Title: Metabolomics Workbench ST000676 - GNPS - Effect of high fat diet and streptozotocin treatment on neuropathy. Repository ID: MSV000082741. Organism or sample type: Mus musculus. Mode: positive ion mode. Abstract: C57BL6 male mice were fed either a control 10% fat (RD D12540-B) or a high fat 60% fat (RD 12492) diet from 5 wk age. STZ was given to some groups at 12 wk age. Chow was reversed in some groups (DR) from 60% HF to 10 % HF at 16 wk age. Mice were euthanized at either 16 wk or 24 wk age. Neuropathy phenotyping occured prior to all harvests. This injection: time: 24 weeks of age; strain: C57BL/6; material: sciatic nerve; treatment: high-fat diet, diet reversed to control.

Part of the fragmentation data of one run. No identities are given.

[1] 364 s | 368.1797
Main peaks (above 10% of base peak): 199.9644, 247.2484, 259.2415, 287.2772 | Other peaks (below 10%): 71.0874, 101.0579, 161.1266

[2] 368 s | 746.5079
Main peaks (above 10% of base peak): 184.0723, 185.0763, 310.2720, 339.2900, 362.2456, 385.2748, 605.4958, 687.4207 | Other peaks (below 10%): 186.0793, 311.2661, 337.2759, 408.2577, 508.2872, 549.4895, 561.5340, 567.4868, 728.4970, 744.1216

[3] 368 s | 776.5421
Main peaks (above 10% of base peak): 591.5343, 635.5010, 776.5475 | Other peaks (below 10%): 184.0720

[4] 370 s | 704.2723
Main peaks (above 10% of base peak): 184.0730, 185.0756 | Other peaks (below 10%): 124.9993, 282.2788, 563.4908, 686.5658, 702.3258

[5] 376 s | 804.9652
Main peaks (above 10% of base peak): 184.0737, 339.2851, 369.3525, 577.5168, 599.5043, 603.5239, 605.5342, 618.5486, 619.5472, 619.5703, 621.4847, 689.6412, 717.5834, 717.6073, 732.5461, 745.4753, 783.5626, 784.5799

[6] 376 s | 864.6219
Main peaks (above 10% of base peak): 679.5635, 806.5676 | Other peaks (below 10%): 184.0727, 723.5317

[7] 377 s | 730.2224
Main peaks (above 10% of base peak): 184.0723, 712.5737 | Other peaks (below 10%): 86.0985, 185.0766, 264.2708, 308.2933, 310.3155, 520.5114, 532.5045, 550.5156, 571.4451, 588.4763, 588.5111, 589.5131, 711.5771, 727.2707, 727.5507, 728.2591

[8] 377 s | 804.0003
Main peaks (above 10% of base peak): 184.0725, 604.5287, 618.5474, 618.5757, 619.5394, 619.5634, 621.4783, 641.6032, 688.6406, 689.6332, 717.5833, 745.4838, 745.5032, 782.5641, 783.5631, 784.5671 | Other peaks (below 10%): 782.5977, 785.6239

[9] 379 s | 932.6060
Main peaks (above 10% of base peak): 655.5655, 915.5943, 932.6127 | Other peaks (below 10%): 832.5778

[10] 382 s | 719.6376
Main peaks (above 10% of base peak): 184.0732, 185.0765, 186.0773, 578.5149 | Other peaks (below 10%): 125.0002, 576.5056, 577.5148, 604.5410, 701.5840, 717.3051

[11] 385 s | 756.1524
Main peaks (above 10% of base peak): 184.0720, 738.5939 | Other peaks (below 10%): 185.0785, 262.2444, 550.5008, 558.5178, 572.4618, 572.5057, 576.5223, 600.5275, 695.4637, 696.4542, 696.4808, 707.5513, 729.4919, 732.5533, 753.5759, 754.5352

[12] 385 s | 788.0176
Main peaks (above 10% of base peak): 184.0722, 603.5322 | Other peaks (below 10%): 185.0786, 352.2826

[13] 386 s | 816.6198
Main peaks (above 10% of base peak): 184.0724, 631.5641, 758.5686 | Other peaks (below 10%): 629.5478, 675.5344

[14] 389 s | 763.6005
Main peaks (above 10% of base peak): 184.0728, 763.6002 | Other peaks (below 10%): 185.0751, 186.0792, 577.5197, 578.5223, 584.5609, 606.5554, 622.4926, 622.5229, 720.4695, 746.6031

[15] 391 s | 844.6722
Main peaks (above 10% of base peak): 184.0728, 786.5886, 844.6712 | Other peaks (below 10%): 185.0742, 361.2752, 502.2958, 628.6136, 646.6119, 659.5907, 664.6243, 682.6572, 703.5460, 759.5580, 785.5839, 826.6742

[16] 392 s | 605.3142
Main peaks (above 10% of base peak): 575.3046, 605.3157 | Other peaks (below 10%): 117.0105, 265.2530, 347.1771, 403.2404, 441.2950, 603.3972

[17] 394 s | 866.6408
Main peaks (above 10% of base peak): 681.5822, 808.5854 | Other peaks (below 10%): 184.0735, 725.5484

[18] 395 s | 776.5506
Main peaks (above 10% of base peak): 591.5347, 718.5674, 776.5492 | Other peaks (below 10%): 184.0728, 339.2858, 385.2745, 386.2747, 387.2840, 390.2758, 391.2767, 392.2819, 603.5364, 625.5184, 635.5336, 661.6102, 746.5657, 758.5264, 768.5533

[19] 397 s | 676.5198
Main peaks (above 10% of base peak): 285.2434, 286.2448, 535.5012, 676.5173 | Other peaks (below 10%): 287.2490, 305.2896, 311.2561, 312.2605, 313.2654, 364.2569, 365.2625, 366.2653, 390.2794, 391.2818, 392.2818, 533.4814, 534.4930, 658.4952

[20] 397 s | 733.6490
Main peaks (above 10% of base peak): 184.0727, 185.0756, 186.0773 | Other peaks (below 10%): 86.0972, 124.9990, 715.6020, 731.2695

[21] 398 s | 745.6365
Main peaks (above 10% of base peak): 264.2677, 547.5262, 565.5370, 727.5892 | Other peaks (below 10%): 252.2675, 253.2715, 265.2710, 282.2803, 283.2813, 300.2891, 534.5212, 535.5254, 546.5200, 549.5397, 564.5331, 583.5472, 604.5267, 726.5889

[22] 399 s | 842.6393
Main peaks (above 10% of base peak): 657.5774, 784.5837 | Other peaks (below 10%): 184.0726, 701.5529

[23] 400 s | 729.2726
Main peaks (above 10% of base peak): 264.2684, 265.2718, 531.5327, 548.5404, 549.5456, 566.5469, 710.5977, 711.5975 | Other peaks (below 10%): 184.0723, 252.2696, 253.2695, 282.2780, 339.2867, 340.2976, 519.5432, 530.5325, 567.5300, 567.5531

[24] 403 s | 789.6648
Main peaks (above 10% of base peak): 184.0713, 603.5329, 604.5364, 731.6042 | Other peaks (below 10%): 185.0755, 602.6110, 605.5496, 648.5121, 730.4858, 754.6071, 772.6028

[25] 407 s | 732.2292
Main peaks (above 10% of base peak): 184.0725, 713.6002 | Other peaks (below 10%): 86.0986, 124.9994, 185.0759, 264.2661, 265.2704, 531.5492, 532.5177, 548.5443, 550.5523, 551.5618, 590.5154, 591.5093, 591.5305, 710.5890, 710.6196, 714.5850

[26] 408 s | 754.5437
Main peaks (above 10% of base peak): 613.5150, 736.6130, 754.5422 | Other peaks (below 10%): 262.2540, 263.2585, 264.2592, 327.2898, 361.2642, 363.2858, 364.2792, 544.5488, 562.5483, 573.5573, 574.5428, 576.5672, 592.5609, 592.5797, 695.4857

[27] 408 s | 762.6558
Main peaks (above 10% of base peak): 184.0722, 185.0749, 186.0768, 760.1607 | Other peaks (below 10%): 86.0970, 124.9993, 497.3429, 498.3451

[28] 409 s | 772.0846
Main peaks (above 10% of base peak): 184.0732, 573.5424, 723.5015, 753.6023, 754.6159, 760.5801, 761.5919, 772.0745 | Other peaks (below 10%): 262.2507, 263.2502, 575.5036, 577.5204, 591.5477, 599.5096, 600.5087, 724.5066, 753.6537, 762.5881

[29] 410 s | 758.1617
Main peaks (above 10% of base peak): 184.0718 | Other peaks (below 10%): 124.9987, 185.0732, 339.2915, 578.5458, 616.5471, 733.6195, 740.5720, 740.6037, 755.2308, 755.5787, 755.6086, 756.1576

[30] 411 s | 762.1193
Main peaks (above 10% of base peak): 184.0727, 185.0756 | Other peaks (below 10%): 86.0974, 125.0000, 166.0628, 186.0771, 497.3396, 759.1564, 760.1591
